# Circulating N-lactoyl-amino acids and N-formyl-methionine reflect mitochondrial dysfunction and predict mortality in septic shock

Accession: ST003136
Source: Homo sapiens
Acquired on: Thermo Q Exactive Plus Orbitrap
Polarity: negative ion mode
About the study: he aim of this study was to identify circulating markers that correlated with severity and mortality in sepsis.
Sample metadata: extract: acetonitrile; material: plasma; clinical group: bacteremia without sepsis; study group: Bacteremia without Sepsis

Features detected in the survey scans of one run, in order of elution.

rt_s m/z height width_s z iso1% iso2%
128 115.004 5.7e5 13 1 5 -
128 71.014 3.0e5 14 - - -
128 184.823 2.7e5 12 - - -
128 160.843 1.5e5 11 - - -
128 598.251 1.4e5 13 - - -
128 228.954 9.8e4 12 - - -
128 78.921 8.5e4 10 - - -
128 218.896 8.2e4 11 - - -
128 220.767 4.7e4 14 - - -
128 244.982 4.2e4 14 - - -
129 268.930 7.2e5 13 1 8 101
129 576.249 3.1e5 16 - - -
129 180.827 2.9e5 12 - - -
129 861.549 1.2e5 13 1 38 26
129 600.246 1.2e5 14 - - -
129 317.099 9.8e4 13 - - -
129 575.255 8.5e4 14 - - -
129 226.956 8.3e4 13 - - -
129 602.262 7.5e4 14 - - -
129 224.763 7.3e4 17 - - -
129 162.841 7.2e4 10 - - -
129 176.850 6.3e4 14 - - -
129 167.851 5.7e4 16 - - -
129 411.056 5.5e4 14 - - -
129 157.008 5.5e4 11 - - -
129 294.688 5.3e4 10 - - -
129 859.533 5.1e4 14 - - -
129 90.028 5.0e4 20 - - -
129 80.920 5.0e4 11 - - -
129 78.922 4.4e4 8 - - -
130 207.051 7.6e4 22 - - -
130 158.845 7.1e4 12 - - -
130 169.849 7.0e4 18 - - -
130 198.799 6.5e4 11 - - -
130 600.270 6.4e4 16 - - -
130 177.869 4.8e4 8 - - -
131 100.004 8.4e5 14 1 3 -
131 147.066 2.4e5 18 - - -
131 193.072 1.8e5 11 - - -
131 162.077 8.3e4 8 - - -
131 317.114 5.9e4 11 - - -
131 114.986 5.4e4 17 - - -
131 179.930 4.9e4 11 - - -
131 102.056 4.8e4 13 - - -
131 211.062 4.8e4 17 - - -
132 574.251 3.2e5 13 - - -
132 375.605 2.8e5 12 - - -
132 373.607 1.9e5 12 - - -
132 377.603 1.7e5 11 - - -
132 133.051 1.2e5 17 - - -
132 222.765 9.6e4 17 - - -
132 257.078 9.2e4 13 - - -
132 259.082 8.4e4 12 - - -
132 398.097 7.4e4 16 - - -
132 602.285 6.5e4 12 - - -
132 371.609 6.3e4 11 - - -
132 835.533 6.2e4 11 - - -
132 181.928 5.5e4 10 - - -
132 207.066 4.6e4 20 - - -
132 566.346 4.3e4 28 - - -
134 178.844 1.0e6 17 - - -
134 130.066 1.0e6 5 - - -
134 180.842 9.6e5 17 - - -
134 230.977 9.0e5 11 1 8 106
134 194.057 2.1e5 11 - - -
134 132.067 1.4e5 11 - - -
134 80.919 1.1e5 13 - - -
134 179.844 1.1e5 16 - - -
134 604.362 9.7e4 30 - - -
134 577.253 8.0e4 14 - - -
134 833.519 7.2e4 12 1 62 -
134 413.054 7.0e4 14 - - -
134 604.281 6.2e4 14 - - -
134 585.331 5.5e4 24 - - -
134 539.337 5.5e4 23 - - -
134 576.331 5.1e4 28 - - -
135 537.331 9.9e5 24 - - -
135 582.378 9.5e5 29 1 31 8
135 561.331 4.1e5 26 1 30 -
135 563.347 2.7e5 28 - - -
135 565.363 2.2e5 26 1 30 -
135 197.057 2.1e5 13 - - -
135 578.246 2.1e5 38 - - -
135 135.045 1.7e5 18 - - -
135 181.842 1.0e5 16 - - -
135 400.095 7.0e4 16 - - -
135 504.308 5.1e4 26 - - -
135 152.048 4.9e4 10 - - -
135 196.098 4.3e4 16 - - -
136 111.020 4.4e5 12 - - -
136 552.331 3.5e5 26 1 27 -
136 602.346 2.6e5 29 - - -
136 131.066 1.4e5 8 - - -
136 187.028 8.8e4 11 - - -
136 584.357 6.4e4 29 - - -
136 115.015 5.2e4 12 - - -
136 161.028 4.7e4 19 - - -
137 411.102 4.3e5 7 1 19 104
137 113.036 1.6e5 13 - - -
137 283.130 1.4e5 7 - - -
137 318.017 1.4e5 7 - - -
137 319.005 1.1e5 8 - - -
137 91.055 1.1e5 17 - - -
137 316.019 1.1e5 7 - - -
137 321.002 9.2e4 8 - - -
137 568.362 7.7e4 25 - - -
137 176.002 4.9e4 14 - - -
137 281.033 4.8e4 6 - - -
137 179.997 4.7e4 11 - - -
138 134.895 3.7e5 16 - - -
138 540.331 1.5e5 26 1 27 -
138 580.325 1.4e5 29 - - -
138 136.892 1.3e5 7 - - -
138 106.044 1.0e5 17 - - -
138 318.171 1.0e5 26 - - -
138 140.986 9.9e4 17 - - -
138 131.121 7.5e4 16 - - -
138 173.035 5.0e4 13 - - -
138 111.045 4.7e4 30 - - -
138 279.035 4.5e4 6 - - -
139 175.059 3.0e5 11 - - -
139 538.334 2.9e5 23 - - -
139 124.040 2.5e5 18 - - -
139 140.072 2.2e5 17 - - -
139 194.997 1.3e5 13 - - -
139 217.108 1.3e5 19 - - -
139 535.315 8.0e4 18 - - -
139 436.283 5.3e4 26 - - -
139 554.303 5.0e4 13 - - -
141 480.309 3.0e5 25 1 30 -
141 174.043 1.6e5 18 - - -
141 121.077 8.2e4 16 - - -
141 105.038 7.2e4 24 - - -
141 409.236 5.9e4 17 - - -
141 198.114 5.0e4 20 - - -
141 207.075 4.9e4 11 - - -
141 158.939 4.8e4 47 - - -
142 199.109 2.6e5 11 - - -
142 278.016 1.5e5 11 - - -
142 149.047 1.4e5 11 - - -
142 557.330 1.3e5 31 - - -
142 237.124 1.2e5 11 - - -
142 530.302 1.1e5 13 1 30 28
142 275.055 9.6e4 10 - - -
142 669.389 9.1e4 12 1 34 -
142 239.078 9.0e4 10 - - -
142 259.130 8.6e4 12 - - -
142 524.278 5.7e4 14 - - -
142 227.050 5.4e4 16 - - -
142 235.086 4.5e4 6 - - -
142 502.295 4.2e4 16 - - -
142 662.415 4.2e4 11 - - -
143 127.001 9.9e4 38 - - -
143 131.021 9.1e4 15 - - -
143 160.040 7.4e4 16 - - -
143 249.086 4.4e4 16 - - -
143 313.133 4.3e4 7 - - -
144 181.054 5.8e5 11 1 6 6
144 241.075 4.6e5 11 1 8 -
144 163.043 1.1e5 16 - - -
144 139.051 6.9e4 17 - - -
145 168.041 1.3e5 11 - - -
145 226.049 8.8e4 12 - - -
145 224.060 6.6e4 10 - - -
145 579.250 6.5e4 38 - - -
145 267.109 5.3e4 10 - - -
145 227.060 4.9e4 7 - - -
147 478.294 5.2e5 22 1 27 -
147 91.030 2.4e5 59 - - -
147 110.036 1.2e5 15 - - -
147 260.064 9.0e4 8 - - -
147 540.366 8.0e4 28 - - -
147 394.172 6.7e4 17 - - -
147 171.064 5.7e4 11 - - -
147 249.063 4.7e4 11 - - -
147 153.067 4.4e4 10 - - -
148 263.044 2.5e5 6 - - -
148 526.315 1.9e5 23 - - -
148 265.041 8.7e4 5 - - -
148 165.077 6.7e4 6 - - -
148 298.052 5.5e4 7 - - -
148 126.031 5.0e4 11 - - -
149 96.970 2.3e5 6 - - -
149 187.024 1.9e5 7 - - -
149 194.046 1.3e5 17 - - -
149 217.030 1.1e5 10 - - -
149 162.056 7.1e4 25 - - -
149 369.150 5.7e4 12 - - -
149 132.868 4.2e4 7 - - -
150 476.278 9.0e5 24 1 31 -
150 119.035 5.6e5 74 - - -
150 85.066 3.9e5 22 - - -
150 143.071 2.1e5 28 - - -
150 256.059 1.1e5 11 - - -
150 427.197 1.0e5 24 - - -
150 196.038 8.6e4 10 - - -
150 165.019 7.3e4 16 - - -
150 158.061 7.2e4 23 - - -
150 148.077 7.0e4 17 - - -
150 114.936 4.9e4 6 - - -
